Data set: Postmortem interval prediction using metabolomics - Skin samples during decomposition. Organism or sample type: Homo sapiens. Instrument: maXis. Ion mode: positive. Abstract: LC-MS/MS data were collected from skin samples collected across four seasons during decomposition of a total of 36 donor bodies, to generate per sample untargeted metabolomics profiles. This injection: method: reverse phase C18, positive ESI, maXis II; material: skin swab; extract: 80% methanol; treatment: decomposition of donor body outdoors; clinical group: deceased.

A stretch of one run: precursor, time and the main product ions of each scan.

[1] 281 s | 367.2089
367.2093: 999
365.1340: 837
195.0998: 411
365.1942: 230
249.1146: 181
223.0931: 91
351.2595: 87
279.1241: 82
305.1735: 81
250.1171: 72

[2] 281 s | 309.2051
289.1813: 999
309.2005: 818
291.1972: 642
290.1863: 607
290.1591: 301
133.1017: 198
175.1095: 196
293.2123: 176
292.2028: 174
275.2022: 173

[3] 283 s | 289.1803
273.1820: 999
271.1823: 989
242.2414: 891
114.1027: 815
170.1751: 739
215.1803: 728
97.0461: 684
235.2147: 663
91.0507: 641
95.0766: 630

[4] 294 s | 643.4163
333.2044: 999
300.2925: 305
335.2169: 298
337.1005: 266
318.2175: 239
334.2037: 218
297.2276: 184
641.3333: 175
173.1205: 156
331.1457: 150

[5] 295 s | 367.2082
365.1334: 999
367.2116: 618
195.0993: 414
223.0979: 170
249.1117: 149
333.2072: 148
293.1407: 138
365.2326: 137
267.1127: 108
229.1476: 100

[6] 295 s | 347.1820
329.1713: 999
311.2148: 993
109.1018: 783
173.1241: 746
139.1123: 660
185.1189: 660
345.1634: 586
293.2115: 555
329.1129: 555
189.1157: 549

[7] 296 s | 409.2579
409.2533: 999
293.2131: 56
389.3207: 55
407.3287: 49
407.2446: 49
407.2106: 46
93.0698: 43
177.1368: 35
390.3023: 30
403.2019: 29

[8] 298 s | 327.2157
327.2125: 999
113.0955: 340
273.1873: 325
293.2180: 288
211.1354: 257
139.0770: 245
193.1192: 245
310.2103: 241
179.1070: 232
111.0837: 225

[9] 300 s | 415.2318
229.1382: 999
256.1893: 742
181.1228: 737
179.1133: 704
226.2153: 680
101.0267: 656
173.1212: 599
243.1185: 599
227.1259: 533
398.3210: 528

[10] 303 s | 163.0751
163.0779: 999
105.0315: 202
122.0987: 96
119.0894: 94
106.0228: 88
145.0822: 79

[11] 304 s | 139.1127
139.1117: 999
95.0873: 228
105.0709: 215
96.0938: 195
84.0794: 182
81.0714: 179
122.0993: 173
93.0597: 140
98.0555: 132

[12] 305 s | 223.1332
189.1609: 999
93.0653: 915
97.0687: 841
160.1260: 789
205.1472: 789
95.0851: 673
131.0881: 673
159.1217: 652
137.0988: 641
161.0407: 631

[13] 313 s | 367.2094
365.1319: 999
195.1004: 632
367.2096: 596
365.1919: 320
177.0806: 146
365.2326: 140
365.3245: 101
196.1073: 96
293.2116: 82
351.2498: 72

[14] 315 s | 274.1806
274.1819: 999
105.0695: 288
91.0598: 233
246.1919: 217
212.2349: 215
83.0158: 204
181.1100: 195
200.0470: 190
133.0738: 174
154.0784: 174

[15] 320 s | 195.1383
195.1407: 999
177.1306: 157
121.1038: 133
159.1220: 127
93.0716: 125
135.1218: 121
149.1355: 112
107.0902: 101
91.0555: 93
133.0991: 91

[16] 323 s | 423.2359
423.2336: 999
253.1406: 56
421.2572: 52
277.2206: 47
309.1970: 44
278.2183: 37
180.9790: 32
148.0644: 31
307.1574: 29
269.1423: 28

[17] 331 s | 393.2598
393.2617: 999
391.2454: 86
223.1323: 80
331.1882: 48
391.3236: 46
155.0882: 44
149.0953: 42
373.2442: 42
333.1944: 40
243.0537: 38

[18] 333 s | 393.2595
393.2594: 999
149.1374: 45
391.2471: 43
110.0716: 36
277.2119: 32
97.0622: 31
223.1349: 30
318.2493: 29
375.2601: 29
391.3419: 27

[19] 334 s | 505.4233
149.0605: 999
505.4211: 534
193.0871: 324
293.1023: 266
337.1278: 170
105.0323: 66
150.0695: 65
194.0900: 47
294.1067: 39
233.0748: 33

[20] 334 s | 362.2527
163.0721: 999
189.1032: 696
109.1003: 649
327.2398: 557
185.1029: 527
279.2320: 527
145.0734: 422
251.2431: 422
251.2220: 392
125.1012: 329

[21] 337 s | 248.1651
122.0989: 999
248.1679: 903
105.0660: 356
177.1003: 223
99.0813: 194
106.0748: 186
165.1269: 173
109.1034: 170
124.0881: 167
220.1684: 162

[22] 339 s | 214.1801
214.1797: 999
99.0803: 289
88.1121: 256
196.1295: 38
194.0892: 34
195.1471: 34
179.1054: 31
195.0618: 29
173.1213: 24
88.0837: 23

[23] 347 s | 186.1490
186.1521: 999
123.1190: 168
169.0994: 103
109.0949: 85
116.1124: 62
127.1112: 61
125.0975: 55
139.1074: 51
91.0562: 50
165.1075: 45

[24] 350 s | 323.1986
267.1325: 999
136.9994: 793
211.0742: 590
193.0652: 305
155.0107: 156
305.2451: 150
268.1424: 121
305.2246: 108
136.9718: 105
245.1941: 91

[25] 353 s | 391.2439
391.2428: 999
351.1488: 65
333.1590: 55
374.2195: 50
173.1205: 48
389.2796: 48
177.1295: 46
389.3295: 42
389.2248: 40
91.0530: 37

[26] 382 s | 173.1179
173.1213: 999
155.1105: 287
91.0566: 210
94.0694: 191
148.9737: 180
109.0977: 176
109.0811: 145
102.0283: 134

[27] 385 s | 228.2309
228.2314: 999
209.2025: 103
209.1781: 74
97.0636: 72
116.0839: 64
149.0593: 61
143.1052: 59
210.1643: 55
95.0793: 49
192.1919: 48

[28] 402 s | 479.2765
219.0057: 999
479.2741: 817
349.1404: 315
405.2042: 252
137.0001: 189
191.0119: 157
423.2111: 142
275.0674: 136
193.0620: 123
293.0819: 108

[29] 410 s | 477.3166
477.3159: 999
335.2210: 855
247.1304: 539
336.2253: 154
317.2094: 153
167.0693: 146
183.0964: 105
248.1306: 87
417.2896: 70
318.2128: 61

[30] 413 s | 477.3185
335.2186: 999
477.3175: 864
247.1319: 408
317.2143: 157
336.2028: 134
405.2104: 113
183.1006: 105
336.2255: 100
318.2081: 87
475.2983: 81

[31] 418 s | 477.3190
477.3178: 999
271.0801: 682
335.2199: 451
187.0235: 436
215.0187: 310
169.0159: 257
299.1502: 165
159.0276: 164
183.1028: 149
243.0910: 112

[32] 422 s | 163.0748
163.0727: 999
105.0332: 456
106.0372: 154

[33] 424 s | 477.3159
477.3164: 999
335.2166: 917
247.1324: 566
183.0979: 336
249.1457: 293
336.2160: 155
167.0703: 116
337.2387: 112
317.2042: 97
143.1092: 92

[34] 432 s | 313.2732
149.0585: 999
173.1191: 268
295.2237: 261
311.2413: 227
105.0351: 204
109.1079: 163
95.0849: 142
293.1720: 142
259.1877: 125
275.2031: 110

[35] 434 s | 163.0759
163.0765: 999
105.0324: 610

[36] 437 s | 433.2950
433.2929: 999
301.2129: 295
415.3232: 94
167.0729: 71
317.2025: 64
257.1590: 55
431.2366: 50
91.0251: 50
431.3138: 45
277.2024: 40

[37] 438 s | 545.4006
545.4009: 999
229.1491: 71
543.4125: 35
208.1345: 30
229.1257: 30
289.1841: 28
300.2536: 27
525.3633: 27
337.2494: 27
337.1047: 26

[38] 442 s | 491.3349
491.3319: 999
489.3212: 457
213.1268: 123
319.2130: 110
335.2039: 108
210.0828: 105
376.2560: 102
95.0845: 94
475.3423: 93
195.0934: 91

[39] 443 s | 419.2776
275.1982: 999
276.2031: 266
417.3325: 173
167.0671: 156
193.1275: 121
149.0983: 97
309.2299: 89
229.1817: 80
209.1560: 77
247.1621: 73

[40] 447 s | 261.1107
261.1102: 999
199.1599: 42
240.0395: 39
145.0751: 38
137.1313: 37
205.2022: 32
109.0963: 32
245.2148: 29
243.1677: 28
174.7993: 13

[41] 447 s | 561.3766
561.3757: 999
267.1564: 618
207.1368: 372
249.1448: 348
559.3727: 170
251.1263: 160
335.2191: 137
115.0747: 83
250.1493: 82
501.3421: 74

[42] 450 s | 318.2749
149.0700: 999
150.0592: 745
223.1514: 468
146.0769: 460
111.1107: 428
294.1194: 404
279.1503: 396
298.2310: 380
315.7094: 262
314.0609: 238

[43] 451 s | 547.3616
547.3600: 999
267.1570: 132
545.3565: 126
269.1813: 121
545.2814: 118
294.2148: 117
175.1146: 107
378.2316: 106
263.0825: 104
251.1304: 99

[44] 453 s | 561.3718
207.1387: 999
267.1599: 801
337.2224: 573
559.3694: 513
558.4579: 479
228.1644: 456
250.1472: 426
325.1846: 412
251.1252: 406
251.1109: 355

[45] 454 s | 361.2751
123.0480: 999
105.0377: 466
359.2534: 436
163.0762: 381
164.0859: 190
297.2881: 190
107.0362: 110
187.1356: 103
359.1801: 99
249.1173: 85

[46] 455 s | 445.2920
301.2145: 999
302.2182: 470
427.3488: 304
443.3193: 263
443.3486: 220
429.3526: 148
389.1804: 139
253.1672: 120
227.1547: 114
97.0947: 106

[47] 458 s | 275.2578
257.2530: 999
159.1193: 893
259.1512: 627
191.1351: 595
187.1075: 574
151.1107: 553
109.0957: 500
221.1536: 489
248.2223: 489
229.1435: 436

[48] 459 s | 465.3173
463.3388: 999
363.2100: 917
223.0903: 717
349.2002: 572
163.1477: 454
237.1081: 435
295.2293: 408
277.2077: 388
125.1014: 376
445.2935: 376

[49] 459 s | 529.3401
529.3470: 999
325.1251: 207
223.0637: 206
244.1480: 170
509.3939: 158
251.0617: 130
323.2899: 129
339.2968: 124
382.2124: 118
177.0576: 108

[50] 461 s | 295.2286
277.2175: 999
278.2126: 975
195.1397: 684
293.2145: 554
276.1966: 505
241.2008: 431
99.0809: 417
163.1124: 417
95.0519: 382
179.1408: 378

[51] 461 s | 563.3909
563.3953: 999
207.1344: 871
267.1562: 490
298.1389: 489
283.2669: 325
265.2500: 258
251.1262: 254
207.1008: 233
165.0864: 215
249.1493: 185

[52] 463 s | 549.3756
549.3773: 999
529.4892: 824
309.2835: 768
547.5057: 683
530.4960: 247
310.2876: 243
265.2556: 233
266.2576: 222
433.2446: 217
547.3678: 192

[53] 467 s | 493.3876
213.1463: 999
321.2832: 341
493.3859: 145
491.3177: 136
207.0950: 131
277.2040: 117
279.2319: 111
322.2802: 111
491.3808: 108
263.2361: 107

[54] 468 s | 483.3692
483.3658: 999
481.3536: 383
168.1353: 296
171.1301: 123
109.1045: 110
189.1029: 108
293.1982: 108
277.2278: 107
125.0842: 86
220.1324: 76

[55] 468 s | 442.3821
168.1389: 999
186.1409: 263
169.1395: 194
215.1286: 189
213.1447: 177
165.1327: 175
422.3517: 172
424.3222: 169
298.2687: 161
269.2317: 136

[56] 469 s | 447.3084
303.2276: 999
447.3027: 270
304.2321: 239
445.2399: 114
303.1496: 63
304.1865: 39
167.0597: 39
319.2203: 34
445.1293: 29
389.1873: 27

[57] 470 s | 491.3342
403.2413: 999
491.3413: 528
473.3275: 407
361.2699: 285
404.2531: 276
362.2751: 236
213.1487: 232
489.3299: 199
489.2776: 183
337.1902: 173

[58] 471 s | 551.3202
551.3188: 999
549.3753: 441
211.0970: 39
549.2415: 36
548.3681: 35
283.2605: 34
241.2201: 33
293.2105: 32
279.2351: 29
241.1872: 27

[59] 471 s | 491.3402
489.3169: 999
491.3367: 794
403.2443: 455
403.2054: 399
489.2137: 259
259.1671: 256
279.2252: 230
209.1200: 222
233.0567: 219
355.2084: 216

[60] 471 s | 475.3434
475.3432: 999
455.3734: 354
276.2039: 289
259.1862: 230
269.2367: 198
177.0860: 181
473.3650: 177
140.1236: 175
228.1588: 168
313.2743: 168
